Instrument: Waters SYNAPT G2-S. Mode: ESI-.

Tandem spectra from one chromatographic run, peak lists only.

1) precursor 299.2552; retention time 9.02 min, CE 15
97.950 = 4
146.942 = 4
167.145 = 8
169.157 = 5
178.032 = 3
197.057 = 2
198.022 = 2
213.148 = 3
239.001 = 3
253.248 = 3
281.247 = 15
282.246 = 3
299.255 = 100

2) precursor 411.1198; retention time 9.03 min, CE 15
102.946 = 18
138.908 = 25
146.937 = 18
148.941 = 34
151.040 = 40
195.059 = 18
199.173 = 34
206.896 = 100
231.048 = 36
238.835 = 21
256.234 = 27
294.153 = 20
308.787 = 18
308.821 = 25
313.258 = 51
331.670 = 26
395.112 = 20
411.117 = 35

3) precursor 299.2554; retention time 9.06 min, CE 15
98.955 = 42
99.953 = 17
102.943 = 25
116.923 = 18
116.926 = 38
117.929 = 28
129.933 = 15
159.891 = 15
169.153 = 14
198.029 = 85
205.055 = 21
213.145 = 16
229.156 = 17
253.253 = 19
281.251 = 40
285.138 = 29
297.241 = 23
299.253 = 100

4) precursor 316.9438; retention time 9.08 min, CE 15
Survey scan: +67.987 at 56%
112.987 = 100
175.791 = 86
230.887 = 52

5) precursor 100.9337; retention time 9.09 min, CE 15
84.930 = 100

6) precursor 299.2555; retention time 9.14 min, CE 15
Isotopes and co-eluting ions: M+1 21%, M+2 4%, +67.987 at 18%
51.065 = 6
103.073 = 5
115.921 = 7
144.904 = 6
166.871 = 3
169.053 = 3
183.012 = 3
185.019 = 3
233.954 = 4
256.793 = 5
281.244 = 11
281.255 = 7
288.888 = 4
299.256 = 100

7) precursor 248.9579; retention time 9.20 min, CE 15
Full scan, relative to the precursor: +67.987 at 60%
76.031 = 58
116.929 = 100
184.877 = 76
205.084 = 96
215.827 = 81

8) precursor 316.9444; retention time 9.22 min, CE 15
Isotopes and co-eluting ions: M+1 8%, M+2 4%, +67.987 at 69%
93.922 = 58
94.900 = 38
116.929 = 87
159.094 = 74
171.044 = 77
200.847 = 44
208.870 = 100
230.888 = 77
248.048 = 49
279.983 = 59

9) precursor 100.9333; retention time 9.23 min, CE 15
52.474 = 100

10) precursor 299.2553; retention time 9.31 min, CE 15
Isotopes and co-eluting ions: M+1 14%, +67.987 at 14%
119.052 = 37
138.909 = 30
141.125 = 55
155.133 = 32
183.852 = 47
184.014 = 32
185.007 = 53
231.066 = 41
256.790 = 100
257.206 = 59
299.252 = 71

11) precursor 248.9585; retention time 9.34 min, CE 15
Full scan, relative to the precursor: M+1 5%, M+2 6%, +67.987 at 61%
116.925 = 100
128.034 = 77
154.027 = 62
155.037 = 69
212.861 = 85
232.989 = 65

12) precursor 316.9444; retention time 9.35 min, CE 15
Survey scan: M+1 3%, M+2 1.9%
97.931 = 56
99.924 = 60
112.989 = 28
138.905 = 31
138.910 = 100
159.892 = 41
165.092 = 46
195.065 = 22
197.857 = 29
251.154 = 20
260.020 = 22
272.785 = 25
299.197 = 27

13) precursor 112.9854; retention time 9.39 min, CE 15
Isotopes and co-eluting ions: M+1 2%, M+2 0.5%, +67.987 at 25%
77.776 = 31
82.236 = 29
97.930 = 59
99.924 = 54
99.928 = 100
100.143 = 18

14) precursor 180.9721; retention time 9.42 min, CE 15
68.489 = 47
92.921 = 51
121.031 = 100

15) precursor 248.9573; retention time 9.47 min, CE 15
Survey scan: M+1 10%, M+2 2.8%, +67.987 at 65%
138.911 = 62
140.114 = 69
147.888 = 52
194.863 = 66
205.964 = 100
220.016 = 52
225.052 = 55

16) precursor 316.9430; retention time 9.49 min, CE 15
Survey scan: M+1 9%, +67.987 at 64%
99.926 = 23
100.926 = 36
112.982 = 100
113.990 = 56
114.989 = 50
116.929 = 67
138.907 = 38
149.095 = 32
199.854 = 42
216.990 = 24
228.885 = 42
233.191 = 47
253.880 = 56
273.146 = 41

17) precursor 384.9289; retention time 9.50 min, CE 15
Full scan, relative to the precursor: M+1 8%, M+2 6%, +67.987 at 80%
112.984 = 100
116.928 = 37
138.907 = 96
142.943 = 37
159.889 = 40
183.007 = 39
200.022 = 65
200.150 = 36
206.896 = 66
212.947 = 49
225.868 = 28
236.835 = 43
257.007 = 42
278.256 = 62
311.166 = 29
326.800 = 34
338.343 = 36
339.199 = 32

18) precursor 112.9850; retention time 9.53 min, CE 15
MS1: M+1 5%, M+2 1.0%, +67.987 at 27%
99.926 = 100
100.122 = 7

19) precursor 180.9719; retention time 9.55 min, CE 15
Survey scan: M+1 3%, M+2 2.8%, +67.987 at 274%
99.926 = 47
148.898 = 68
176.449 = 100

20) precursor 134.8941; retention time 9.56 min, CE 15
134.892 = 100

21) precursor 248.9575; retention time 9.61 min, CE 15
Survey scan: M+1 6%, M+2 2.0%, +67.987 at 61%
232.093 = 44
232.829 = 47
235.142 = 100

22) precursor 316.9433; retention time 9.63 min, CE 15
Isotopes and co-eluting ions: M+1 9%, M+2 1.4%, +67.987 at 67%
116.926 = 100
171.063 = 32
199.850 = 100
202.061 = 55
215.934 = 74
225.866 = 45
230.870 = 62
239.078 = 45
251.131 = 57
251.201 = 32
300.168 = 43

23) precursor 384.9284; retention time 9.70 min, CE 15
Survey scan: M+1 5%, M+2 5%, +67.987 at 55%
100.935 = 39
102.932 = 21
106.041 = 43
112.989 = 68
116.929 = 100
117.926 = 41
136.917 = 31
160.016 = 55
180.895 = 23
199.849 = 25
206.898 = 68
259.805 = 36
265.251 = 27
308.997 = 24
339.196 = 72
340.195 = 21
358.182 = 33
370.070 = 25

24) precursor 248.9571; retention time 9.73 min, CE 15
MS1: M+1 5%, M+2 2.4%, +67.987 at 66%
112.984 = 100
116.928 = 63
139.037 = 83
208.863 = 66
210.077 = 43
224.030 = 97
227.777 = 51

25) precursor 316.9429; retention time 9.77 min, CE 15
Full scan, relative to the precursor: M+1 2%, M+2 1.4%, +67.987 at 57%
110.895 = 28
116.929 = 39
125.925 = 33
132.069 = 46
138.909 = 65
193.237 = 43
199.853 = 48
216.829 = 33
230.012 = 28
243.035 = 41
248.874 = 54
255.768 = 100
277.007 = 39

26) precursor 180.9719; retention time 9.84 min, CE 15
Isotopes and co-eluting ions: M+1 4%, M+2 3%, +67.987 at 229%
116.929 = 100
139.075 = 80
147.890 = 80
161.890 = 60

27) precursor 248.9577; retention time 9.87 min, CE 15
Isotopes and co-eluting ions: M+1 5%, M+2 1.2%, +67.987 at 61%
98.068 = 59
159.892 = 100
179.010 = 41
193.065 = 59

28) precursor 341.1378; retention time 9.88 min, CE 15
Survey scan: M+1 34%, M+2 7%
116.928 = 89
117.929 = 19
119.050 = 15
138.910 = 100
146.936 = 19
146.942 = 13
183.011 = 13
183.196 = 10
185.006 = 11
185.017 = 21
186.014 = 13
206.895 = 83
208.893 = 11
228.058 = 18
240.068 = 11
281.137 = 21
332.239 = 17
341.139 = 43

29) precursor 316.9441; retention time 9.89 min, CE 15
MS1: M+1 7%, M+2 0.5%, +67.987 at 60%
112.986 = 82
114.934 = 17
116.929 = 100
158.057 = 20
176.926 = 31
180.040 = 16
190.828 = 19
195.027 = 38
206.899 = 16
231.062 = 25
275.074 = 16

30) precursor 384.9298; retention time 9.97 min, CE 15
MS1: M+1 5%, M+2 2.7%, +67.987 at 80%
92.905 = 24
94.925 = 18
99.044 = 30
116.927 = 100
136.891 = 20
183.012 = 16
190.916 = 17
195.906 = 24
223.092 = 24
224.993 = 28
229.156 = 27
235.175 = 15
264.067 = 37
272.781 = 18
340.291 = 26

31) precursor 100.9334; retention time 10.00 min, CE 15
83.933 = 84
100.931 = 60
100.936 = 100

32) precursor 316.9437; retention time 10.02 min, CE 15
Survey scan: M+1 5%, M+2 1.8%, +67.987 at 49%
112.978 = 60
112.987 = 100
116.929 = 85
138.912 = 42
141.937 = 46
169.926 = 38
176.900 = 38
200.200 = 67

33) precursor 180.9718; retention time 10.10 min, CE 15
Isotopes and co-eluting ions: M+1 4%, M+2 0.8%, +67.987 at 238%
100.925 = 100
119.049 = 32
177.474 = 68

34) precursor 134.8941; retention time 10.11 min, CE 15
99.928 = 100
101.924 = 76
134.892 = 59

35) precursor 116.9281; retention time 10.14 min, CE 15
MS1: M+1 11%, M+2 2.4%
99.926 = 100
116.927 = 11

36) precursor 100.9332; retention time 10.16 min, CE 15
83.933 = 100

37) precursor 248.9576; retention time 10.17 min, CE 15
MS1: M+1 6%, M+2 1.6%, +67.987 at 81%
140.906 = 100
140.992 = 95
160.893 = 56
181.041 = 74

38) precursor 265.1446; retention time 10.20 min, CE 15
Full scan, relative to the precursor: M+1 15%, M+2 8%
96.960 = 51
97.042 = 4
97.072 = 3
98.892 = 3
99.924 = 3
113.990 = 7
115.922 = 4
126.930 = 3
140.909 = 6
200.201 = 3
205.929 = 7
221.082 = 7
224.094 = 4
265.143 = 100

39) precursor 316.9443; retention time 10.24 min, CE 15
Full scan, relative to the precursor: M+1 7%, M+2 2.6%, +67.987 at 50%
92.901 = 46
112.984 = 48
116.928 = 72
138.910 = 41
171.033 = 25
182.058 = 100
195.955 = 54
200.850 = 31
226.241 = 41
228.889 = 26
269.104 = 34
270.094 = 46
288.992 = 48
297.919 = 44

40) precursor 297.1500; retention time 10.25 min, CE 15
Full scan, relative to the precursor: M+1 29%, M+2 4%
116.929 = 3
119.047 = 5
119.052 = 12
183.011 = 100
184.014 = 10
185.017 = 4
197.026 = 4
225.097 = 4
297.149 = 88

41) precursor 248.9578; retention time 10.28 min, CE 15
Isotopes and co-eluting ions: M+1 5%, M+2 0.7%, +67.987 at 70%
98.219 = 70
218.476 = 70
234.111 = 100

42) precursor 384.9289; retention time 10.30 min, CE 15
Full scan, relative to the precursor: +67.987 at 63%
52.051 = 52
71.106 = 52
112.983 = 32
116.932 = 30
117.927 = 100
162.908 = 46
183.011 = 56
184.873 = 32
225.912 = 78
246.071 = 38
272.781 = 64
277.208 = 76
298.828 = 38
311.717 = 30
325.127 = 50
355.125 = 44

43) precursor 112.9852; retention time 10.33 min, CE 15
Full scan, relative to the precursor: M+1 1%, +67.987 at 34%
99.926 = 100

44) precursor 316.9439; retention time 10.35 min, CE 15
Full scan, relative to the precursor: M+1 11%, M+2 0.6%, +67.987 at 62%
76.970 = 100
116.925 = 46
116.929 = 92
133.065 = 40
136.907 = 40
186.022 = 67
186.178 = 73
205.021 = 40

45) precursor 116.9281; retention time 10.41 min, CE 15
78.850 = 69
99.927 = 100
100.929 = 59
116.929 = 36

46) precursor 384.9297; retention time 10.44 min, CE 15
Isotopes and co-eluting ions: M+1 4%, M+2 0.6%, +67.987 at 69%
112.983 = 31
112.989 = 100
114.989 = 70
124.053 = 89
145.060 = 58
198.077 = 48
315.035 = 36

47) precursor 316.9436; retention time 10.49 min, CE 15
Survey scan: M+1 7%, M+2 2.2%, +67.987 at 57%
100.925 = 28
112.985 = 73
153.999 = 31
209.154 = 35
232.019 = 100
245.795 = 19
249.052 = 21

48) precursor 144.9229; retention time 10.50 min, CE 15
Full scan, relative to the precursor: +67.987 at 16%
101.034 = 100

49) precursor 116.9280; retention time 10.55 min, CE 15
99.926 = 100
100.926 = 8
116.925 = 16
116.931 = 18

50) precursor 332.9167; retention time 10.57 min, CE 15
96.960 = 22
99.925 = 13
100.933 = 5
112.985 = 6
159.892 = 9
183.001 = 7
265.145 = 100
266.149 = 15
267.131 = 11
281.897 = 5

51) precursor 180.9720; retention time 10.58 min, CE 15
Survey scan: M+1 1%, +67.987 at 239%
62.647 = 33
63.968 = 100
110.022 = 33
137.061 = 40
143.470 = 31

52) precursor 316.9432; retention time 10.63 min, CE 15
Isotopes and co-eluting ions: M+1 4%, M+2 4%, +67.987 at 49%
112.985 = 100
116.930 = 8
224.025 = 10
263.089 = 9

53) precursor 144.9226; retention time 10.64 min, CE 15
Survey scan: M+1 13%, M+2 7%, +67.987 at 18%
99.927 = 100

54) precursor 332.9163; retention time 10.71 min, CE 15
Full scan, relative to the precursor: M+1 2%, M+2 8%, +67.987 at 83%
96.957 = 14
101.938 = 15
116.929 = 17
173.817 = 11
196.886 = 13
226.016 = 8
227.963 = 24
265.145 = 100
265.928 = 13
267.145 = 14
303.102 = 8
314.836 = 12

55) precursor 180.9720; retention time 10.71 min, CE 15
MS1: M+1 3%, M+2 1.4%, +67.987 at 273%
58.336 = 60
119.051 = 100

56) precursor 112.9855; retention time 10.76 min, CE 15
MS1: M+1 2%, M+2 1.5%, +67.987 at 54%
52.464 = 40
99.926 = 100
100.122 = 40

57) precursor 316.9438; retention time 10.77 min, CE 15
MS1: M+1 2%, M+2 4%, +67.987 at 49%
96.961 = 36
112.986 = 100
114.935 = 23
116.928 = 62
167.033 = 36
175.028 = 17
181.991 = 21
194.906 = 20
199.850 = 23
247.168 = 17

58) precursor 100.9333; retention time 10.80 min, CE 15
99.925 = 100
100.927 = 51
100.934 = 41

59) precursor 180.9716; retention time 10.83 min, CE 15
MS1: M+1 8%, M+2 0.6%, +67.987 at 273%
99.926 = 100
105.959 = 70

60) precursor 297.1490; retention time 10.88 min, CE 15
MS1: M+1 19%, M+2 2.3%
119.050 = 30
183.011 = 97
184.014 = 10
185.005 = 17
211.040 = 6
253.247 = 3
297.149 = 100
